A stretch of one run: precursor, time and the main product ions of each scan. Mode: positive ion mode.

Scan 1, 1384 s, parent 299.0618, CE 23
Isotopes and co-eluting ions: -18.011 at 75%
m/z (Th): 54.056 81.994 143.136 207.178 225.127 299.062
rel. int.: 49 46 44 55 61 100

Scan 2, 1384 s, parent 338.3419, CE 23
m/z (Th): 95.971 113.077 116.930 159.107 187.011 203.071 206.774 338.341
rel. int.: 14 14 13 16 17 14 15 100

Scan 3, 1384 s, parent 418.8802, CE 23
m/z (Th): 53.995 56.010 70.893 71.887 146.974 184.046 195.075 246.718 262.331 288.159 314.368
rel. int.: 97 86 82 87 80 91 89 100 85 83 92

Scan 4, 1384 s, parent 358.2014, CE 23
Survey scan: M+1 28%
m/z (Th): 52.150 60.597 60.762 69.569 77.319 109.575 130.652 145.462 201.401
rel. int.: 93 83 83 76 78 86 76 100 90

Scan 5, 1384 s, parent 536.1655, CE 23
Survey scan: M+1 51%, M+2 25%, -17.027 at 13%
m/z (Th): 63.078 281.051 299.061 349.417 359.030 397.323 415.036 503.104
rel. int.: 17 39 100 14 19 16 61 27

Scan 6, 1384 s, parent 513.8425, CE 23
m/z (Th): 54.823 58.920 61.723 63.172 79.540 84.780 117.573 280.293
rel. int.: 85 82 83 96 87 91 100 91

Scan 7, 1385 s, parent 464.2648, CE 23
m/z (Th): 80.945 100.882 143.923 391.759
rel. int.: 78 81 100 86

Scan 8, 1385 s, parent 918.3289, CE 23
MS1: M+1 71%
m/z (Th): 191.199 191.826 325.113 499.094 846.122 915.189
rel. int.: 42 45 100 42 50 55

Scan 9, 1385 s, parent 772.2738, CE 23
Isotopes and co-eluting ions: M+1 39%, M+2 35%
m/z (Th): 80.948 88.978 124.999 157.050 175.163 239.096 295.104 457.253 612.364 670.949
rel. int.: 87 100 84 78 94 89 94 79 77 95

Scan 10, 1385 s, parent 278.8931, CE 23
m/z (Th): 92.959 248.738
rel. int.: 98 100

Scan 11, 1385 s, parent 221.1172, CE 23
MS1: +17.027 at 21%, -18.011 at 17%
m/z (Th): 90.977 139.179 180.094 221.117
rel. int.: 31 6 7 100

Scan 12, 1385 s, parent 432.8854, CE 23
m/z (Th): 50.931 162.036 284.178 348.320 382.372
rel. int.: 79 88 100 94 82

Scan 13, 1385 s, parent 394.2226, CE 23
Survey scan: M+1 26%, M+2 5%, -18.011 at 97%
m/z (Th): 72.934 142.888 254.076 258.869 319.223
rel. int.: 90 94 100 75 94

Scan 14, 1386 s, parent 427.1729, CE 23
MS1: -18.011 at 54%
m/z (Th): 81.079 141.975 175.994 212.257 247.729 260.819 316.275 384.856 427.172
rel. int.: 13 13 13 14 12 15 13 18 100

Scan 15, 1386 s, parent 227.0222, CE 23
m/z (Th): 53.942 59.000 62.072 166.913
rel. int.: 90 88 88 100

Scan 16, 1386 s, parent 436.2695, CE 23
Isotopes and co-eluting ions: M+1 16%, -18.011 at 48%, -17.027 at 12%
m/z (Th): 52.520 54.246 54.248 56.869 57.601 78.769 79.667 81.433 107.003 112.456 207.838 238.944
rel. int.: 94 99 85 100 90 82 96 92 81 91 85 92

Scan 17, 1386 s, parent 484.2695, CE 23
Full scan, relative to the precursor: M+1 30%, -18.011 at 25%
m/z (Th): 54.094 79.459 114.784 174.504 467.613 484.272
rel. int.: 46 57 71 51 62 100

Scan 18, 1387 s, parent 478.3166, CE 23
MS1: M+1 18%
m/z (Th): 57.953 74.021 150.126 178.821 391.161 412.363
rel. int.: 84 99 88 93 100 92

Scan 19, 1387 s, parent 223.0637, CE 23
m/z (Th): 69.038 88.943 114.126 119.007 185.977 223.064
rel. int.: 14 16 13 13 15 100

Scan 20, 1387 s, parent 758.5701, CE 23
m/z (Th): 80.948 116.053 149.045 167.056 184.074 217.151 221.084 225.043 239.095 242.957 281.051 282.053 295.104 299.062 300.062 341.018 355.043 355.070 356.072 359.028 360.030 415.037 416.037 429.089 430.089 503.107 504.108 633.064
rel. int.: 3 3 15 13 7 3 18 12 25 3 43 5 11 100 15 12 3 51 7 35 5 45 11 62 17 47 19 4

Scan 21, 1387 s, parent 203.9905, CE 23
m/z (Th): 65.955 86.888 124.031 203.990
rel. int.: 15 13 13 100

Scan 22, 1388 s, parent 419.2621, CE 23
m/z (Th): 94.971 231.205 290.287 323.806 368.424
rel. int.: 87 81 96 100 89

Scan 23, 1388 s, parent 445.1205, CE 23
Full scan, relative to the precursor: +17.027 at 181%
m/z (Th): 55.066 59.946 78.985 88.893 95.972 119.116 145.996 206.946 225.163 237.804 275.818 331.305 341.018 359.029
rel. int.: 46 42 49 45 58 50 48 48 45 52 53 54 57 100

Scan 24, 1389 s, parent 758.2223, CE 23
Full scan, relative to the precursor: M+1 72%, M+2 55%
m/z (Th): 80.948 97.922 145.953 149.045 167.056 184.073 203.085 221.085 225.044 239.095 253.193 281.051 295.104 299.062 341.019 344.979 347.877 355.070 359.029 415.037 429.089 476.969 503.108 548.143 626.810 758.218
rel. int.: 4 3 3 6 10 7 16 14 10 17 3 29 8 100 11 3 3 51 34 43 62 3 57 3 3 7

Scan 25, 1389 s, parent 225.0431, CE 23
m/z (Th): 51.929 143.109 147.140 225.043
rel. int.: 28 22 21 100

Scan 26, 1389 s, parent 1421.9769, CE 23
m/z (Th): 173.055 224.277 291.303 525.190 803.983 873.841 1147.488 1421.978
rel. int.: 17 14 18 15 14 14 18 100

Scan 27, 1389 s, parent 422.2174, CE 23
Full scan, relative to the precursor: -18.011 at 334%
m/z (Th): 61.481 78.788 81.422 98.149 122.411 148.263 175.427
rel. int.: 84 95 100 92 95 93 99

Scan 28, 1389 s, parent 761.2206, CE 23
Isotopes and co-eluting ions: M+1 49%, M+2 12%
m/z (Th): 141.125 156.976 184.074 207.266 281.051 283.049 299.062 300.063 301.060 356.071 357.068 358.070 361.026 418.036 431.089 432.089 505.105 506.107
rel. int.: 9 9 100 9 18 11 28 19 18 18 12 12 23 12 19 13 11 22

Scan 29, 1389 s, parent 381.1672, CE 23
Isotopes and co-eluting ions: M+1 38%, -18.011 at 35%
m/z (Th): 59.974 71.997 73.878 363.793 381.167
rel. int.: 4 4 4 5 100

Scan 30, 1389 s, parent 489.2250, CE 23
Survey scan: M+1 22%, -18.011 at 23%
m/z (Th): 53.062 77.072 96.017 99.917 103.093 162.076 294.220 305.748 370.916 489.225
rel. int.: 6 6 5 7 7 6 6 8 7 100

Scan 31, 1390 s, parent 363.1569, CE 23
m/z (Th): 72.994 90.932 137.161 233.055 294.877 363.157
rel. int.: 20 19 17 50 23 100

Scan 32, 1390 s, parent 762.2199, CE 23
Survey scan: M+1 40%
m/z (Th): 87.920 90.978 93.893 94.093 110.151 115.847 121.103 184.074 299.063 300.062 301.060 356.071 357.067
rel. int.: 33 33 32 30 34 32 36 100 44 49 34 31 45

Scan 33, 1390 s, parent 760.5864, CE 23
m/z (Th): 86.117 92.036 149.045 184.073 214.816 221.084 239.095 241.920 267.969 281.051 282.052 283.049 299.062 300.062 301.060 355.071 357.070 359.029 360.029 361.027 415.038 416.037 417.035 429.090 430.089 431.086 432.088 459.374 503.108 504.105 505.106 506.105 604.095 660.356 760.592
rel. int.: 11 10 22 100 10 11 22 10 10 29 20 27 78 45 39 27 35 27 22 29 17 21 39 37 27 52 18 10 17 20 62 14 10 11 10

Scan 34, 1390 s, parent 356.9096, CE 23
m/z (Th): 51.996 97.909 125.081 260.934 288.061 311.871
rel. int.: 90 87 99 84 90 100

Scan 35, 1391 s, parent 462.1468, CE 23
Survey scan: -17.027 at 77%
m/z (Th): 80.925 84.176 87.999 102.533 109.821 124.816 133.743 155.591 171.584 174.628 175.659 176.596 189.602 280.602 403.992
rel. int.: 85 85 76 76 83 87 90 100 85 74 76 70 82 78 86

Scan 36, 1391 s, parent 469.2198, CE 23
m/z (Th): 249.719 298.106 326.155 369.321 369.935 373.879 469.220
rel. int.: 24 21 22 19 22 20 100

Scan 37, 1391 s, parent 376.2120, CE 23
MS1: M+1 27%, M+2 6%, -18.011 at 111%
m/z (Th): 54.078 60.964 172.787 243.818 340.378 376.212
rel. int.: 95 93 98 92 88 100

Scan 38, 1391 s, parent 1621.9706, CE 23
m/z (Th): 170.064 227.721 254.696 289.030 510.116 1428.315 1621.955
rel. int.: 16 16 17 16 16 20 100

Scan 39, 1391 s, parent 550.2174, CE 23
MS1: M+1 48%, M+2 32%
m/z (Th): 67.003 70.926 74.100 115.967 181.937 183.093 498.129
rel. int.: 68 78 74 78 74 65 100

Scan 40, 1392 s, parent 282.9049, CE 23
m/z (Th): 50.075 144.966 164.886 183.145
rel. int.: 100 90 99 99

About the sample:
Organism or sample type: Homo sapiens
MS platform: Thermo Orbitrap Exploris 240
Preparation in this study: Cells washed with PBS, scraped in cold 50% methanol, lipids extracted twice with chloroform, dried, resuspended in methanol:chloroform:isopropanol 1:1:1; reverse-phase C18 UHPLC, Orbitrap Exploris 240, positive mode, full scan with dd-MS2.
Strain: HFF-hTERT fibroblasts
Material: cultured fibroblast cells
Treatment: mock infection
Time: 24 hours post infection
Data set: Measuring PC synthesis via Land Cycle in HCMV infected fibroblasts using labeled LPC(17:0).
